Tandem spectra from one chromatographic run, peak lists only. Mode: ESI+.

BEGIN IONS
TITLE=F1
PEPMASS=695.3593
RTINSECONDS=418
251.049 164
290.941 116
321.320 123
373.144 116
448.890 119
474.302 109
525.226 999
526.235 252
550.500 116
695.356 225
END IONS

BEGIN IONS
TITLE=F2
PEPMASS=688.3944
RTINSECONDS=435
168.059 270
211.139 270
313.276 278
344.996 270
395.279 274
473.244 298
503.236 315
522.044 265
541.339 954
688.395 999
END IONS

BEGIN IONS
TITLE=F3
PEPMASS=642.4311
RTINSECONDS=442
133.085 217
140.068 138
202.104 103
221.134 125
301.142 734
302.143 143
364.281 999
364.362 108
365.283 238
366.286 203
END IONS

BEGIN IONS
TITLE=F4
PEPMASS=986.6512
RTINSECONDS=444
155.009 50
341.305 382
342.308 248
421.268 133
464.311 185
465.315 150
482.323 999
483.327 412
485.326 49
527.318 52
END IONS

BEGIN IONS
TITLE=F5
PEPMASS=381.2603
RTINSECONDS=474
86.097 147
99.025 122
157.130 151
166.054 118
182.083 361
183.085 124
195.090 176
203.190 125
379.309 999
379.369 114
END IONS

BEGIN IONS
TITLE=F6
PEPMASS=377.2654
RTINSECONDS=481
103.054 543
136.120 673
175.152 576
177.133 673
182.082 999
189.138 543
195.088 640
195.128 543
339.399 597
343.155 554
END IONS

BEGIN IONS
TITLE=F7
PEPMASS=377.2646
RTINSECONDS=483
82.063 598
85.061 598
90.971 500
96.971 578
102.089 539
124.999 509
143.083 480
149.131 666
182.086 696
209.104 999
END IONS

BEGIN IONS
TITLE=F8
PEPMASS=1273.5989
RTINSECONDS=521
204.089 50
540.453 48
581.237 113
637.303 999
637.429 63
638.308 469
639.306 181
659.292 107
660.307 40
1273.611 95
END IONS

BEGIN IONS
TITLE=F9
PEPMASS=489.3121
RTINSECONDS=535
97.098 106
102.073 137
184.073 104
195.117 117
210.180 120
253.267 104
363.181 110
474.434 103
487.326 104
489.312 999
END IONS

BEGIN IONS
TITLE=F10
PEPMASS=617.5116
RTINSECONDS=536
90.059 90
173.119 82
205.193 82
210.034 94
223.115 82
232.075 86
334.139 89
489.296 117
615.588 103
617.514 999
END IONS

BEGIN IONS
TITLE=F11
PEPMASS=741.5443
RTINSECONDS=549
164.007 986
381.296 999
558.488 521
577.525 415
599.502 581
603.532 883
682.480 810
683.477 521
697.489 353
741.543 467
END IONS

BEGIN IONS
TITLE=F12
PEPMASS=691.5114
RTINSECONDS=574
217.148 68
252.272 66
353.231 70
409.255 84
551.504 203
552.505 112
688.495 71
689.490 135
689.551 69
691.508 999
END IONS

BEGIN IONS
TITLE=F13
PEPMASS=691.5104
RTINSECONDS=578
189.110 58
409.249 68
437.215 65
551.497 98
552.508 119
688.491 144
688.702 54
689.500 163
689.671 55
691.511 999
END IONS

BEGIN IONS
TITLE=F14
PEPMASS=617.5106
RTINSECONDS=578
89.059 118
133.081 101
216.045 108
286.234 108
329.241 194
330.243 161
339.284 102
615.436 152
615.586 318
617.514 999
END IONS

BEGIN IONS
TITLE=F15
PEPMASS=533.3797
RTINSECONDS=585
134.093 156
166.091 136
218.927 131
221.112 136
282.275 129
372.035 136
404.220 138
405.182 152
531.404 148
533.382 999
END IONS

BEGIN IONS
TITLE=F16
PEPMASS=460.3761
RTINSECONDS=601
154.083 100
177.006 93
181.087 98
225.160 96
270.989 108
418.157 93
418.325 429
419.343 177
420.335 98
460.376 999
END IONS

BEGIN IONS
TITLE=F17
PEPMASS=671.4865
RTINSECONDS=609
121.105 108
149.135 111
188.106 98
218.871 105
261.219 134
263.266 104
340.292 105
490.255 97
616.497 115
671.482 999
END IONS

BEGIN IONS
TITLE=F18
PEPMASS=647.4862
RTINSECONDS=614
252.264 102
264.270 275
265.271 63
313.273 54
335.219 170
644.595 54
645.471 66
645.550 60
645.601 56
647.485 999
END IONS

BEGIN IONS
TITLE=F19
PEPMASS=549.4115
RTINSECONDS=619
133.082 449
177.107 500
205.156 461
209.114 689
264.266 929
265.276 474
282.273 538
534.506 557
545.423 449
549.409 999
END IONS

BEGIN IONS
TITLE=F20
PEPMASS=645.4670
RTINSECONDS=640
87.040 174
237.111 184
264.270 334
282.280 174
313.277 370
335.214 218
391.243 210
643.519 339
643.559 213
645.468 999
END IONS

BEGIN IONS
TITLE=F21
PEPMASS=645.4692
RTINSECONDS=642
87.040 88
91.049 90
110.073 88
264.263 243
282.277 108
313.277 105
333.202 221
335.255 130
643.520 159
645.471 999
END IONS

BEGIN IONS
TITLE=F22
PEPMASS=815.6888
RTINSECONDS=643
184.070 999
200.120 188
203.129 178
252.265 140
264.266 718
282.279 161
617.603 169
634.614 155
635.614 193
796.669 169
END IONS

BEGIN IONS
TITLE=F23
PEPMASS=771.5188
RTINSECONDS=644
109.099 158
137.051 145
177.112 142
184.071 999
195.001 916
197.110 138
246.105 136
449.298 149
600.504 131
771.512 166
END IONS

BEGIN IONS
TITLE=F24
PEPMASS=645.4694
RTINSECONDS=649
101.062 110
262.250 235
264.273 177
277.222 134
282.273 158
313.271 246
314.274 180
333.201 145
643.479 116
645.472 999
END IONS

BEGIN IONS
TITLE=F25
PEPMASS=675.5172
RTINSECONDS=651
87.041 103
172.103 97
228.143 96
351.249 135
561.455 115
587.039 106
615.496 106
672.496 115
673.502 163
675.518 999
END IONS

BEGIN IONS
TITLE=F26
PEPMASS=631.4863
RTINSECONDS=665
155.106 157
291.199 198
313.272 139
319.217 226
360.021 144
586.518 150
629.279 137
629.471 999
629.555 192
631.489 812
END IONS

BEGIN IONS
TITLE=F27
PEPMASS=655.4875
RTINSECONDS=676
133.098 206
166.082 108
261.220 287
335.258 143
339.283 110
341.217 108
466.246 124
588.532 285
653.478 132
655.489 999
END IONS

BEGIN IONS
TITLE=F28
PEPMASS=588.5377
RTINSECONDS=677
132.986 182
175.168 222
183.023 213
183.115 160
193.051 194
309.362 200
310.303 197
365.321 200
499.249 172
588.543 999
END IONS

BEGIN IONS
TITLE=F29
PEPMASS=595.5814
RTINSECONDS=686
149.099 198
252.268 219
259.214 198
264.266 999
265.269 464
282.275 236
292.304 186
311.324 276
327.336 210
577.568 203
END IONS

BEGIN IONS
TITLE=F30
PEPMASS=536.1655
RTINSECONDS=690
147.065 381
262.255 358
263.255 366
264.265 422
282.047 530
282.278 682
299.061 999
299.304 453
300.059 474
503.102 479
END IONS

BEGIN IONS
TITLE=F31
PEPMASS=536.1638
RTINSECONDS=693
133.089 156
149.040 150
262.253 182
280.261 141
281.052 194
282.279 999
283.277 370
299.061 258
299.304 348
416.046 180
END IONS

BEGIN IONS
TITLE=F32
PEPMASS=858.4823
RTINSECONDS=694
119.084 999
130.054 189
157.120 195
203.125 221
337.114 154
413.224 223
427.249 940
428.253 275
573.309 269
793.496 204
END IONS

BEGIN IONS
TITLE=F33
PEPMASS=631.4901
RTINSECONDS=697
95.082 183
186.070 132
226.947 136
313.274 165
318.009 146
441.421 136
575.496 172
628.643 155
629.482 315
631.485 999
END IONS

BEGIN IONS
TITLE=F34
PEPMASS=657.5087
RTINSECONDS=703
102.965 166
135.002 137
178.016 142
241.056 133
284.194 142
293.249 142
300.287 124
337.274 151
655.497 308
657.508 999
END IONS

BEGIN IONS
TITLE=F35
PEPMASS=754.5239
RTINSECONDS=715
87.043 143
164.005 161
184.072 999
239.241 143
261.174 125
305.159 145
345.229 123
481.351 132
502.506 129
754.535 292
END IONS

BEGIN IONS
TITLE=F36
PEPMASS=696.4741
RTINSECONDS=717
97.097 233
455.198 261
456.196 301
511.260 542
512.264 172
567.322 772
568.323 337
623.391 999
624.386 440
645.362 457
END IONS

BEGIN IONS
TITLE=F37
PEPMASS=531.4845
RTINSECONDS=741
134.026 103
211.110 126
211.991 105
219.109 151
226.955 107
255.274 121
313.177 101
486.385 121
489.226 145
531.485 999
END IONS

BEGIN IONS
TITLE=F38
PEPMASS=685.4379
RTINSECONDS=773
80.956 63
495.264 67
496.274 95
497.269 113
552.327 80
608.387 123
610.396 72
665.450 75
683.438 65
685.435 999
END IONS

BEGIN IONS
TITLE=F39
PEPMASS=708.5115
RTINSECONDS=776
184.076 267
495.263 638
551.330 944
552.330 370
607.388 999
608.392 657
609.395 220
663.455 664
664.454 341
665.454 207
END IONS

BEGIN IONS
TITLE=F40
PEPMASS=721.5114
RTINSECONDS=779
248.248 55
495.268 63
542.494 72
551.327 96
552.334 99
577.520 133
578.523 135
607.384 61
663.445 54
685.439 999
END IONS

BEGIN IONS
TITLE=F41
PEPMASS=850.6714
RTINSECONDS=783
80.949 200
86.093 190
183.122 192
189.112 509
190.098 169
191.124 390
191.150 185
780.540 224
848.665 192
850.674 999
END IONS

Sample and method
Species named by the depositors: Homo sapiens
Mass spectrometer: maXis
Preparation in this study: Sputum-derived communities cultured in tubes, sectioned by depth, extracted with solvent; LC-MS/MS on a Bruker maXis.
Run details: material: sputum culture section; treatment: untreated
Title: 3D WinCF Tubes
Accession: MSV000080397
